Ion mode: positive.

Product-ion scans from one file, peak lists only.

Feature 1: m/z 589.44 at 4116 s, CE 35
580.83(0.287)
579.73(0.422)
578.75(0.128)
577.45(0.832)
575.47(0.105)
574.44(0.243)
573.65(1.000)
572.47(0.292)
571.45(0.325)
570.54(0.138)
548.15(0.157)
546.11(0.395)
545.04(0.397)
532.66(0.113)
531.75(0.096)
528.59(0.098)
524.74(0.152)
519.35(0.130)
516.46(0.154)
513.10(0.104)
512.16(0.100)
510.78(0.154)
504.00(0.103)
502.02(0.134)
475.06(0.129)
467.07(0.113)
458.30(0.099)
421.98(0.093)

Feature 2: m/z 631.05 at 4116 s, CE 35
622.58(0.185)
621.77(0.332)
620.84(0.199)
619.77(0.321)
618.67(1.000)
617.75(0.171)
616.84(0.236)
615.74(0.384)
614.84(0.253)
613.85(0.402)
612.98(0.385)
612.37(0.338)
589.65(0.088)
588.84(0.132)
587.47(0.156)
575.53(0.163)
572.61(0.087)
568.68(0.091)
566.75(0.172)
565.13(0.124)
558.74(0.101)
517.80(0.087)
514.94(0.078)
504.12(0.078)
502.32(0.107)
460.62(0.073)
353.27(0.142)
345.24(0.084)

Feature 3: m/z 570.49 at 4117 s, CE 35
570.87(0.150)
568.39(0.149)
562.17(0.152)
561.17(0.737)
560.25(0.580)
558.90(0.476)
558.27(0.711)
557.46(0.149)
555.89(0.417)
555.15(1.000)
554.43(0.583)
553.55(0.348)
552.45(0.498)
551.12(0.158)
550.46(0.242)
527.25(0.293)
525.73(0.338)
514.72(0.154)
513.59(0.203)
511.24(0.259)
509.39(0.158)
503.19(0.185)
499.49(0.184)
496.89(0.302)
481.08(0.204)
479.75(0.177)
457.30(0.315)
400.53(0.251)

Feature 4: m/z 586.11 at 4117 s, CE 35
577.04(0.144)
573.83(0.158)
571.60(0.219)
568.95(0.736)
568.24(0.903)
544.61(0.233)
542.34(0.660)
541.12(0.130)
520.69(0.297)
514.74(0.130)
513.80(0.242)
511.53(0.121)
474.30(0.354)
465.39(0.511)
460.17(0.232)
457.43(0.371)
456.65(0.146)
448.57(0.161)
447.25(0.372)
437.28(0.126)
435.53(0.196)
432.31(0.156)
404.14(0.144)
399.99(0.364)
399.18(0.188)
239.01(0.311)
227.16(1.000)
199.08(0.636)

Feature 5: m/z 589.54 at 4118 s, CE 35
580.97(0.287)
580.09(0.614)
579.01(0.259)
577.92(0.787)
577.20(0.377)
575.33(0.381)
573.78(1.000)
572.43(0.461)
571.22(0.353)
569.62(0.318)
548.91(0.201)
546.66(0.226)
545.54(0.214)
544.71(0.108)
530.71(0.266)
526.57(0.112)
525.45(0.153)
515.12(0.133)
514.28(0.157)
513.20(0.193)
501.66(0.157)
476.39(0.141)
475.59(0.200)
474.25(0.150)
458.26(0.111)
444.58(0.109)
441.32(0.135)
360.17(0.115)

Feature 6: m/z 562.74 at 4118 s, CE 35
554.81(0.246)
553.68(1.000)
552.65(0.471)
551.63(0.337)
550.37(0.344)
548.34(0.312)
547.18(0.554)
546.29(0.339)
545.19(0.538)
544.32(0.542)
539.73(0.196)
537.94(0.138)
520.90(0.195)
520.05(0.282)
509.58(0.122)
505.14(0.449)
500.27(0.313)
497.97(0.153)
494.33(0.256)
492.15(0.121)
476.91(0.105)
474.82(0.138)
472.01(0.188)
469.72(0.119)
447.66(0.127)
414.06(0.112)
405.37(0.101)
369.73(0.112)

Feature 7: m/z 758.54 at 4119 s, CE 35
748.93(0.820)
746.60(0.266)
745.69(0.292)
743.68(0.211)
742.95(0.393)
741.44(0.278)
740.60(0.523)
738.48(0.437)
714.94(0.219)
691.53(0.331)
685.53(0.330)
683.52(0.373)
676.55(0.259)
675.47(0.158)
674.72(0.175)
673.12(0.649)
666.88(0.300)
649.85(0.186)
623.34(0.160)
576.30(0.183)
498.20(0.304)
486.49(0.166)
485.36(0.151)
476.49(1.000)
475.32(0.679)
468.23(0.255)
366.35(0.181)
365.21(0.153)

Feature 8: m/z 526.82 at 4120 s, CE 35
526.59(0.203)
519.00(0.194)
518.23(0.420)
517.31(1.000)
516.04(0.419)
514.71(0.404)
513.58(0.164)
511.38(0.542)
510.27(0.289)
509.24(0.624)
508.42(0.452)
507.76(0.313)
506.37(0.127)
500.90(0.167)
484.18(0.182)
483.09(0.399)
482.07(0.467)
472.74(0.133)
466.54(0.181)
462.76(0.367)
461.44(0.151)
457.57(0.273)
452.94(0.141)
451.91(0.239)
450.49(0.159)
432.77(0.129)
413.28(0.129)
406.65(0.146)

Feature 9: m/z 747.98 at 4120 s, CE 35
739.21(0.273)
737.21(0.302)
735.84(0.394)
734.90(0.179)
733.05(0.215)
732.39(0.511)
731.52(0.326)
730.29(0.308)
728.87(0.267)
705.70(0.216)
704.66(0.203)
703.17(0.165)
689.71(0.167)
681.96(0.135)
679.75(0.106)
678.84(0.149)
677.53(0.187)
671.78(0.327)
663.43(0.126)
631.94(0.193)
621.02(0.115)
614.87(0.145)
572.54(0.265)
568.61(0.117)
567.89(0.112)
475.40(1.000)
467.47(0.106)
353.24(0.123)

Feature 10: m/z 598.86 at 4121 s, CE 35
590.88(0.224)
589.85(0.392)
589.08(0.450)
587.29(0.583)
586.44(0.579)
585.66(0.187)
584.55(0.264)
583.55(0.717)
582.45(0.343)
581.26(0.717)
580.26(0.499)
557.44(0.169)
556.74(0.198)
555.43(1.000)
554.57(0.723)
542.32(0.168)
540.17(0.214)
539.31(0.203)
538.33(0.166)
537.09(0.263)
536.19(0.247)
535.39(0.177)
526.92(0.401)
524.84(0.448)
510.97(0.275)
508.95(0.315)
482.78(0.196)
470.68(0.200)

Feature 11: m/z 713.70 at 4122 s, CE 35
713.93(0.230)
705.70(0.201)
704.06(0.531)
702.60(0.170)
701.74(0.251)
699.38(0.261)
698.21(1.000)
696.33(0.725)
695.15(0.976)
693.99(0.190)
693.35(0.459)
673.88(0.166)
671.39(0.552)
670.18(0.198)
669.40(0.410)
653.80(0.250)
652.81(0.169)
651.88(0.536)
651.21(0.281)
650.56(0.159)
643.43(0.172)
638.42(0.385)
634.36(0.276)
601.51(0.218)
599.75(0.192)
539.36(0.236)
511.16(0.213)
268.48(0.169)

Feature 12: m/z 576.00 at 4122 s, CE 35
575.95(0.145)
567.51(0.392)
566.76(0.658)
565.97(0.356)
564.74(0.483)
563.72(0.735)
561.32(0.481)
560.55(0.399)
559.40(0.542)
558.35(0.696)
557.33(1.000)
556.03(0.180)
533.02(0.422)
531.68(0.325)
520.29(0.318)
518.19(0.204)
514.29(0.191)
511.01(0.161)
510.25(0.147)
505.94(0.252)
504.34(0.148)
461.33(0.175)
460.39(0.433)
449.30(0.138)
435.03(0.385)
401.12(0.144)
346.43(0.150)
345.32(0.397)

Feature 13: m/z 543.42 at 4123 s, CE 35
535.36(0.164)
534.11(1.000)
532.73(0.723)
531.47(0.406)
530.69(0.482)
529.59(0.261)
528.45(0.227)
527.80(0.240)
526.92(0.119)
526.17(0.339)
525.44(0.727)
524.52(0.406)
516.47(0.126)
499.91(0.259)
499.02(0.419)
497.85(0.143)
486.97(0.209)
486.12(0.146)
485.12(0.190)
484.11(0.480)
482.87(0.260)
480.78(0.278)
479.68(0.125)
469.55(0.209)
468.26(0.163)
461.42(0.134)
454.54(0.127)
430.33(0.128)

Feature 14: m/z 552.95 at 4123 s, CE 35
543.96(0.405)
542.78(0.261)
541.85(0.156)
541.22(0.933)
537.76(0.452)
536.71(0.469)
535.33(0.214)
534.60(0.224)
532.59(0.109)
511.46(0.113)
509.26(0.219)
485.26(1.000)
484.27(0.811)
482.48(0.125)
481.39(0.147)
476.15(0.151)
475.24(0.198)
470.48(0.232)
420.96(0.327)
420.26(0.986)
412.12(0.366)
409.96(0.143)
409.24(0.240)
406.30(0.789)
400.75(0.227)
355.42(0.260)
345.54(0.202)
227.05(0.378)

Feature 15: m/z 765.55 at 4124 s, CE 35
756.38(0.383)
754.22(0.312)
753.16(1.000)
751.48(0.255)
750.57(0.731)
749.58(0.353)
748.64(0.468)
747.85(0.456)
747.12(0.784)
746.01(0.182)
704.62(0.209)
701.63(0.241)
700.49(0.297)
697.16(0.221)
693.82(0.168)
690.15(0.150)
683.95(0.167)
678.07(0.335)
655.71(0.151)
651.35(0.150)
647.97(0.174)
638.06(0.224)
636.36(0.174)
545.42(0.162)
539.33(0.185)
485.44(0.236)
482.48(0.171)
344.21(0.171)

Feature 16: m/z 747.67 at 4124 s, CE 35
738.48(0.369)
736.50(0.556)
735.53(1.000)
734.58(0.654)
733.65(0.308)
732.73(0.699)
731.78(0.254)
730.30(0.531)
729.34(0.608)
727.16(0.198)
705.61(0.283)
703.49(0.447)
680.30(0.350)
675.29(0.202)
673.67(0.338)
671.02(0.375)
668.92(0.488)
666.44(0.183)
658.54(0.188)
653.95(0.338)
638.39(0.227)
626.62(0.224)
614.20(0.218)
604.56(0.277)
597.51(0.544)
561.37(0.203)
475.39(0.193)
352.55(0.222)

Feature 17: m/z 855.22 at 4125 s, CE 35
843.77(0.119)
842.97(0.098)
842.06(0.493)
841.44(0.190)
840.53(0.418)
839.72(0.179)
838.87(0.236)
837.78(0.434)
836.80(0.258)
814.84(1.000)
810.46(0.086)
791.84(0.166)
790.59(0.353)
789.52(0.204)
782.44(0.088)
781.71(0.097)
747.61(0.110)
742.66(0.091)
741.86(0.561)
733.12(0.134)
729.84(0.124)
661.59(0.168)
613.43(0.337)
597.49(0.127)
596.46(0.191)
578.51(0.132)
499.25(0.138)
475.39(0.149)

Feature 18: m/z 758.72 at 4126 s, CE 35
749.68(0.131)
748.94(1.000)
746.83(0.075)
744.09(0.113)
743.23(0.206)
742.24(0.060)
741.24(0.132)
740.28(0.316)
714.77(0.074)
691.72(0.105)
682.87(0.138)
676.52(0.136)
675.57(0.184)
672.82(0.334)
664.78(0.063)
641.77(0.068)
629.51(0.096)
600.70(0.064)
573.04(0.060)
572.25(0.066)
515.55(0.061)
487.39(0.059)
486.43(0.061)
485.33(0.098)
476.42(0.271)
475.42(0.320)
468.28(0.109)
354.33(0.089)

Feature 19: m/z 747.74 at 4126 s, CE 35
738.85(0.139)
738.14(0.177)
736.43(0.330)
735.53(0.334)
734.72(0.442)
732.35(0.554)
730.84(0.205)
730.13(1.000)
729.04(0.196)
706.25(0.333)
704.14(0.235)
693.50(0.147)
687.45(0.213)
686.59(0.181)
685.43(0.182)
681.97(0.149)
680.20(0.500)
675.48(0.134)
674.12(0.154)
672.13(0.212)
671.29(0.248)
653.66(0.164)
632.26(0.214)
627.05(0.118)
597.21(0.190)
578.93(0.172)
523.15(0.127)
475.58(0.208)

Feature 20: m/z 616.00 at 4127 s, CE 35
607.83(0.318)
606.73(1.000)
605.83(0.376)
604.16(0.274)
603.55(0.304)
602.33(0.487)
600.75(0.288)
599.61(0.257)
598.37(0.436)
597.46(0.296)
596.36(0.267)
576.14(0.164)
573.81(0.299)
571.84(0.406)
552.41(0.149)
543.94(0.204)
542.30(0.192)
525.45(0.161)
507.27(0.269)
503.69(0.330)
484.54(0.289)
475.93(0.152)
474.29(0.264)
453.11(0.229)
439.78(0.162)
427.32(0.210)
386.91(0.285)
216.96(0.235)

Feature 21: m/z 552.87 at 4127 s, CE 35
542.39(0.052)
541.11(0.667)
537.89(0.072)
536.93(0.188)
513.70(0.055)
509.53(0.084)
490.53(0.090)
488.22(0.070)
486.43(0.085)
485.47(0.194)
484.55(0.818)
483.57(0.060)
481.38(0.106)
475.80(0.201)
470.70(0.145)
469.25(0.065)
467.07(0.080)
420.46(1.000)
412.02(0.421)
409.99(0.096)
409.24(0.273)
406.46(0.573)
400.54(0.164)
386.28(0.080)
356.03(0.096)
355.17(0.157)
345.81(0.070)
227.16(0.197)

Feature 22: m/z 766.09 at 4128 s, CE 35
757.48(0.186)
754.91(0.709)
750.65(0.814)
749.68(0.570)
748.81(0.832)
747.73(1.000)
746.15(0.213)
706.01(0.176)
704.94(0.240)
701.83(0.208)
684.90(0.293)
682.38(0.196)
681.24(0.216)
673.97(0.165)
672.57(0.227)
658.35(0.160)
652.23(0.149)
637.84(0.292)
635.87(0.208)
620.00(0.182)
603.91(0.199)
585.44(0.193)
581.46(0.326)
524.46(0.150)
523.79(0.150)
476.56(0.166)
475.43(0.187)
440.47(0.184)

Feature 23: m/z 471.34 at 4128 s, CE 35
465.09(0.029)
462.88(0.038)
461.98(0.063)
459.57(0.053)
457.28(0.041)
456.35(0.030)
454.30(0.048)
453.26(0.075)
452.52(0.029)
430.33(0.022)
429.11(0.031)
427.19(0.031)
426.31(0.037)
383.46(0.028)
324.26(0.038)
302.17(1.000)
202.12(0.039)
184.07(0.333)
169.65(0.035)

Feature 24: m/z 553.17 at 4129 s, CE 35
544.07(0.090)
542.99(0.094)
541.90(0.149)
541.14(0.321)
537.74(0.075)
536.89(0.136)
535.39(0.088)
513.50(0.077)
509.99(0.085)
508.92(0.049)
490.46(0.085)
487.83(0.072)
485.55(0.227)
484.51(0.820)
481.49(0.115)
475.89(0.208)
470.43(0.100)
421.42(0.063)
420.41(1.000)
411.96(0.319)
409.90(0.181)
409.26(0.216)
406.43(0.499)
400.68(0.140)
355.37(0.157)
345.47(0.139)
227.04(0.217)
199.03(0.049)

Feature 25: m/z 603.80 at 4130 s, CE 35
598.62(0.106)
594.52(0.478)
591.54(0.384)
589.13(0.134)
588.51(0.299)
587.18(0.137)
586.47(0.259)
585.33(0.542)
583.23(0.087)
574.61(0.120)
560.84(0.120)
559.21(0.341)
540.80(0.080)
539.17(0.149)
535.21(0.098)
531.49(0.092)
528.95(0.082)
528.24(0.139)
525.23(0.170)
489.86(0.100)
486.19(0.078)
485.41(1.000)
484.43(0.352)
462.72(0.147)
445.28(0.318)
416.35(0.248)
367.08(0.094)
364.76(0.083)

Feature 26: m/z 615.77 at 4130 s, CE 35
606.91(0.864)
606.06(0.693)
605.14(0.411)
604.02(0.723)
603.14(0.759)
601.86(0.249)
599.86(1.000)
598.51(0.679)
597.54(0.697)
596.20(0.200)
595.48(0.193)
574.30(0.655)
573.36(0.565)
572.30(0.207)
563.22(0.322)
560.25(0.202)
558.30(0.232)
555.06(0.362)
548.07(0.239)
541.38(0.693)
538.07(0.213)
527.72(0.268)
523.19(0.288)
504.30(0.203)
498.42(0.201)
492.62(0.287)
438.81(0.249)
417.53(0.337)

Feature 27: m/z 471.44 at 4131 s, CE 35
471.53(0.081)
464.02(0.050)
463.22(0.108)
462.36(0.179)
461.20(0.078)
459.95(0.113)
459.15(0.084)
457.82(0.055)
457.08(0.059)
454.32(0.181)
453.20(0.135)
451.23(0.061)
448.83(0.075)
444.89(0.049)
436.98(0.048)
429.92(0.087)
427.69(0.094)
415.78(0.056)
412.70(0.052)
410.78(0.109)
404.48(0.070)
399.84(0.056)
398.50(0.061)
358.23(0.047)
302.17(1.000)
285.93(0.070)
183.95(0.303)
169.84(0.053)

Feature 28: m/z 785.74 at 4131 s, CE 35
777.09(0.186)
776.27(1.000)
775.16(0.183)
774.44(0.222)
771.06(0.868)
769.83(0.575)
768.81(0.335)
768.12(0.778)
767.25(0.593)
765.35(0.161)
741.83(0.220)
724.75(0.252)
721.02(0.604)
719.33(0.201)
712.96(0.531)
712.05(0.344)
709.95(0.174)
703.87(0.323)
702.86(0.158)
698.78(0.201)
674.45(0.144)
665.16(0.248)
655.66(0.313)
653.62(0.202)
584.90(0.138)
574.26(0.185)
494.79(0.214)
288.08(0.141)

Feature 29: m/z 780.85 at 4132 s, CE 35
780.72(0.187)
771.52(0.599)
768.10(0.573)
767.11(1.000)
765.94(0.750)
764.28(0.279)
763.59(0.514)
762.65(0.692)
761.78(0.232)
760.94(0.237)
739.81(0.199)
738.75(0.262)
736.93(0.384)
720.47(0.354)
719.61(0.283)
717.17(0.289)
713.98(0.278)
705.08(0.461)
699.10(0.251)
694.68(0.274)
670.63(0.179)
667.88(0.212)
666.47(0.199)
661.24(0.275)
652.98(0.238)
651.47(0.230)
605.69(0.259)
514.15(0.214)

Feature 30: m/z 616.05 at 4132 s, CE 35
607.19(0.329)
606.54(0.902)
604.73(0.383)
603.43(1.000)
602.03(0.788)
600.48(0.220)
598.62(0.866)
597.71(0.865)
595.34(0.222)
574.21(0.256)
573.55(0.874)
571.60(0.570)
556.59(0.711)
554.53(0.581)
553.82(0.323)
550.38(0.390)
549.13(0.242)
544.49(0.312)
543.37(0.290)
541.74(0.264)
528.85(0.242)
525.60(0.277)
523.19(0.222)
488.79(0.217)
464.78(0.314)
380.25(0.218)
260.96(0.256)
217.07(0.206)

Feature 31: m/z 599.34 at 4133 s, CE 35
590.41(0.296)
589.68(1.000)
587.57(0.373)
586.88(0.397)
585.76(0.088)
584.96(0.320)
584.01(0.227)
582.43(0.321)
581.52(0.706)
580.45(0.150)
579.63(0.193)
571.89(0.102)
556.60(0.168)
555.60(0.525)
554.90(0.253)
541.59(0.206)
540.49(0.098)
538.28(0.123)
535.28(0.163)
526.33(0.116)
524.90(0.262)
509.12(0.125)
508.45(0.110)
470.96(0.093)
467.92(0.190)
443.47(0.090)
425.44(0.099)
404.91(0.093)

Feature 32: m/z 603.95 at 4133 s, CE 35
596.56(0.101)
595.43(0.091)
594.46(0.259)
592.00(0.146)
590.34(0.073)
588.83(0.532)
587.47(0.237)
586.38(0.181)
585.38(0.305)
577.48(0.073)
562.01(0.073)
560.92(0.169)
559.55(0.207)
542.21(0.130)
538.48(0.114)
525.05(0.109)
520.57(0.110)
513.81(0.076)
511.30(0.161)
498.28(0.083)
485.41(1.000)
484.40(0.350)
465.73(0.082)
445.38(0.214)
416.43(0.120)
367.35(0.102)
366.07(0.097)
262.95(0.100)

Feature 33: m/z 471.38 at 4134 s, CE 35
463.60(0.042)
462.85(0.090)
461.84(0.201)
460.56(0.085)
459.33(0.076)
458.68(0.044)
456.74(0.058)
455.57(0.146)
454.26(0.163)
453.30(0.217)
451.79(0.062)
450.97(0.069)
445.29(0.054)
427.97(0.062)
426.62(0.120)
414.32(0.050)
413.10(0.044)
410.46(0.097)
408.89(0.054)
406.78(0.080)
399.20(0.046)
397.10(0.058)
331.14(0.076)
324.16(0.076)
302.22(1.000)
241.10(0.047)
184.05(0.511)
169.82(0.051)

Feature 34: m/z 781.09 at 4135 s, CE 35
771.78(0.260)
769.61(0.443)
768.84(0.450)
767.51(0.546)
766.70(0.480)
765.79(0.644)
763.36(1.000)
762.41(0.403)
760.82(0.196)
736.18(0.560)
721.68(0.186)
718.89(0.418)
716.05(0.149)
699.40(0.205)
697.02(0.172)
695.66(0.371)
670.48(0.441)
667.00(0.190)
664.29(0.240)
662.62(0.156)
658.46(0.293)
652.46(0.246)
636.11(0.165)
630.41(0.208)
605.40(0.228)
596.81(0.148)
524.38(0.147)
467.32(0.201)

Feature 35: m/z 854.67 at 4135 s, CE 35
840.51(0.135)
839.57(0.680)
838.43(0.205)
836.97(0.347)
834.60(0.119)
814.65(1.000)
796.92(0.151)
789.58(0.533)
788.33(0.198)
776.26(0.122)
741.54(0.829)
732.58(0.247)
729.58(0.296)
711.70(0.164)
684.99(0.351)
675.77(0.139)
665.46(0.221)
661.47(0.444)
613.53(0.674)
596.51(0.401)
595.86(0.118)
578.37(0.236)
499.45(0.335)
485.26(0.199)
481.42(0.121)
475.43(0.259)
467.22(0.124)
260.18(0.120)

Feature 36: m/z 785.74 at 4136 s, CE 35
776.18(1.000)
774.17(0.461)
773.18(0.113)
771.86(0.222)
771.02(0.196)
770.07(0.449)
768.58(0.235)
767.60(0.445)
766.73(0.288)
740.99(0.156)
740.16(0.098)
723.96(0.103)
723.11(0.123)
721.06(0.285)
716.94(0.118)
712.97(0.128)
712.34(0.469)
710.01(0.196)
708.10(0.102)
703.07(0.256)
697.52(0.103)
673.35(0.170)
670.83(0.134)
665.22(0.114)
655.93(0.142)
475.32(0.099)
289.20(0.139)
288.29(0.259)

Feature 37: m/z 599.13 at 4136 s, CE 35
598.78(0.280)
592.72(0.155)
591.11(0.274)
590.19(1.000)
589.01(0.772)
587.25(0.490)
586.29(0.212)
584.24(0.750)
583.44(0.196)
582.43(0.570)
581.32(0.548)
580.65(0.964)
555.54(0.866)
554.46(0.570)
539.72(0.293)
539.02(0.305)
538.21(0.347)
535.89(0.345)
529.56(0.163)
527.46(0.172)
526.33(0.378)
524.49(0.573)
511.04(0.250)
508.85(0.345)
484.15(0.195)
438.47(0.139)
397.56(0.173)
359.28(0.171)

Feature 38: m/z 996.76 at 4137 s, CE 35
984.89(0.046)
981.95(0.037)
978.89(0.043)
934.16(0.041)
931.94(0.066)
927.26(0.061)
926.39(1.000)
921.74(0.023)
917.69(0.025)
915.23(0.033)
886.36(0.034)
879.94(0.022)
873.48(0.026)
811.76(0.027)
707.24(0.030)

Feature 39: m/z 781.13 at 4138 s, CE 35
772.24(0.231)
771.24(0.161)
769.98(0.158)
769.26(0.320)
768.13(0.527)
766.59(0.360)
765.71(0.268)
764.61(0.400)
763.64(0.347)
762.76(0.797)
739.91(0.308)
737.37(0.215)
719.39(0.189)
717.30(0.258)
716.29(0.203)
710.59(0.250)
708.39(0.358)
705.88(0.164)
670.44(1.000)
665.33(0.229)
664.47(0.175)
662.09(0.155)
653.08(0.208)
644.49(0.147)
635.18(0.163)
596.65(0.305)
569.61(0.158)
465.40(0.264)

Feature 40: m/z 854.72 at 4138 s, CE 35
841.98(0.210)
841.11(0.134)
839.59(0.654)
838.29(0.140)
837.38(0.132)
836.35(0.148)
814.59(1.000)
797.11(0.105)
790.91(0.145)
789.47(0.426)
742.34(0.148)
741.47(0.855)
732.74(0.270)
729.50(0.372)
721.95(0.120)
685.98(0.127)
684.99(0.181)
676.07(0.178)
661.49(0.414)
629.52(0.162)
613.48(0.651)
596.49(0.559)
578.59(0.254)
499.50(0.383)
485.26(0.130)
481.53(0.166)
475.40(0.419)
467.15(0.101)

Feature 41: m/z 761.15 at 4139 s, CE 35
753.13(0.309)
752.32(0.268)
751.66(0.446)
749.10(0.723)
747.68(0.747)
745.13(0.546)
744.13(0.365)
743.18(1.000)
719.53(0.256)
718.05(0.257)
702.52(0.329)
699.28(0.609)
697.70(0.379)
696.55(0.853)
694.64(0.772)
688.79(0.294)
686.21(0.304)
679.96(0.320)
675.48(0.400)
667.78(0.247)
652.60(0.410)
646.80(0.257)
645.76(0.295)
644.56(0.246)
637.52(0.287)
630.27(0.418)
617.78(0.303)
551.35(0.298)

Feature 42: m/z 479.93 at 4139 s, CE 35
479.86(0.334)
471.62(0.340)
470.59(0.707)
467.50(0.274)
466.50(0.138)
465.63(0.219)
464.61(0.301)
463.77(0.126)
463.13(0.310)
462.38(0.540)
461.45(0.563)
460.72(0.129)
453.62(0.241)
452.98(0.211)
439.03(0.185)
437.06(0.349)
435.85(1.000)
435.06(0.203)
425.07(0.184)
422.98(0.144)
421.91(0.211)
420.84(0.167)
418.41(0.183)
407.64(0.395)
406.05(0.126)
392.00(0.138)
389.73(0.243)
373.20(0.147)

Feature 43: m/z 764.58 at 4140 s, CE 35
755.38(0.126)
751.70(0.090)
748.99(0.214)
746.91(0.464)
745.88(0.117)
694.46(0.107)
693.32(0.092)
689.52(0.129)
688.48(0.453)
679.11(1.000)
670.33(0.125)
636.19(0.094)
635.38(0.227)
579.54(0.114)
578.86(0.262)
522.12(0.235)
502.49(0.382)
485.27(0.433)
475.39(0.094)
468.28(0.281)
467.30(0.264)
450.29(0.129)
440.29(0.148)
422.37(0.177)
388.31(0.089)
371.23(0.103)
354.18(0.164)
353.12(0.168)

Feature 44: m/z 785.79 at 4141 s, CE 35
777.10(0.156)
776.25(1.000)
774.55(0.149)
773.35(0.229)
772.48(0.111)
771.27(0.315)
770.27(0.453)
768.89(0.142)
767.81(0.670)
766.94(0.364)
741.19(0.833)
724.53(0.110)
723.43(0.236)
721.58(0.139)
718.51(0.098)
717.64(0.110)
712.55(0.887)
711.60(0.177)
704.15(0.184)
703.45(0.138)
700.19(0.357)
697.66(0.096)
694.16(0.105)
674.45(0.107)
666.42(0.101)
591.68(0.099)
475.34(0.096)
288.36(0.125)

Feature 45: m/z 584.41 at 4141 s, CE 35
575.27(1.000)
574.23(0.880)
572.23(0.460)
570.20(0.194)
569.09(0.693)
568.07(0.244)
567.21(0.621)
566.12(0.500)
565.52(0.162)
541.20(0.544)
540.10(0.237)
539.32(0.167)
526.14(0.144)
520.88(0.280)
519.39(0.144)
513.92(0.232)
511.82(0.155)
503.65(0.162)
499.71(0.151)
498.58(0.153)
495.51(0.226)
471.43(0.223)
423.16(0.152)
399.28(0.447)
397.39(0.148)
392.10(0.157)
387.42(0.494)
342.04(0.140)

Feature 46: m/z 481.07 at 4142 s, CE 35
480.87(0.397)
472.49(0.899)
471.45(0.535)
469.39(0.166)
468.38(0.188)
467.63(0.160)
466.56(0.198)
465.68(0.297)
464.63(0.430)
463.38(1.000)
462.53(0.425)
455.04(0.172)
442.19(0.164)
439.66(0.209)
438.06(0.331)
437.05(0.623)
436.35(0.370)
424.83(0.255)
423.88(0.228)
421.74(0.163)
413.26(0.206)
410.15(0.220)
408.82(0.234)
396.56(0.229)
390.87(0.186)
318.87(0.200)
229.45(0.157)
221.00(0.160)

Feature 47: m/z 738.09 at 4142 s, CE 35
735.79(0.140)
728.60(0.197)
726.80(0.494)
726.00(0.290)
725.21(0.122)
723.59(0.455)
722.95(0.247)
721.56(0.316)
720.47(1.000)
719.49(0.609)
718.26(0.361)
696.84(0.276)
693.76(0.103)
676.48(0.143)
667.43(0.120)
666.61(0.188)
665.49(0.154)
663.73(0.155)
655.48(0.213)
623.85(0.114)
620.02(0.209)
618.67(0.162)
613.96(0.270)
601.06(0.135)
587.87(0.112)
559.24(0.218)
524.34(0.109)
478.29(0.132)

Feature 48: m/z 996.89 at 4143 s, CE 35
984.97(0.073)
981.08(0.027)
980.20(0.040)
978.86(0.061)
934.94(0.038)
932.52(0.024)
928.74(0.024)
927.61(0.047)
926.52(1.000)
921.21(0.056)
790.55(0.021)

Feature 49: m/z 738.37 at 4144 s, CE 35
728.64(1.000)
727.91(0.351)
726.15(0.774)
724.06(0.180)
723.44(0.633)
722.43(0.811)
721.31(0.299)
720.55(0.683)
719.67(0.385)
718.09(0.178)
695.61(0.153)
694.44(0.599)
677.96(0.474)
675.41(0.200)
672.23(0.168)
671.17(0.470)
663.29(0.555)
652.11(0.188)
629.83(0.156)
627.62(0.248)
622.99(0.181)
619.84(0.155)
607.50(0.161)
561.00(0.261)
516.47(0.169)
510.49(0.167)
484.13(0.179)
371.13(0.285)

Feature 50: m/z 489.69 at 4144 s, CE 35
480.79(1.000)
479.76(0.059)
478.40(0.051)
477.52(0.051)
475.19(0.045)
474.28(0.051)
473.44(0.053)
472.41(0.882)
471.33(0.142)
448.95(0.033)
445.02(0.078)
433.02(0.039)
428.12(0.104)
417.60(0.059)
414.66(0.056)
413.29(0.047)
362.68(0.037)
361.58(0.034)
349.32(0.078)
339.48(0.047)
295.66(0.138)
273.41(0.086)
265.03(0.032)
251.59(0.072)
242.98(0.032)
229.47(0.047)
220.95(0.034)
199.07(0.037)

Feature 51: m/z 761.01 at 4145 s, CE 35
751.55(0.211)
750.64(0.516)
749.47(0.977)
748.35(0.659)
745.78(1.000)
744.14(0.244)
743.39(0.622)
742.36(0.683)
741.55(0.394)
734.01(0.293)
718.58(0.225)
716.32(0.155)
708.72(0.187)
703.45(0.164)
701.15(0.308)
699.40(0.155)
698.42(0.161)
696.89(0.241)
696.16(0.516)
687.59(0.274)
676.47(0.243)
672.10(0.200)
671.06(0.176)
648.04(0.249)
634.28(0.149)
633.51(0.150)
585.42(0.149)
537.44(0.187)
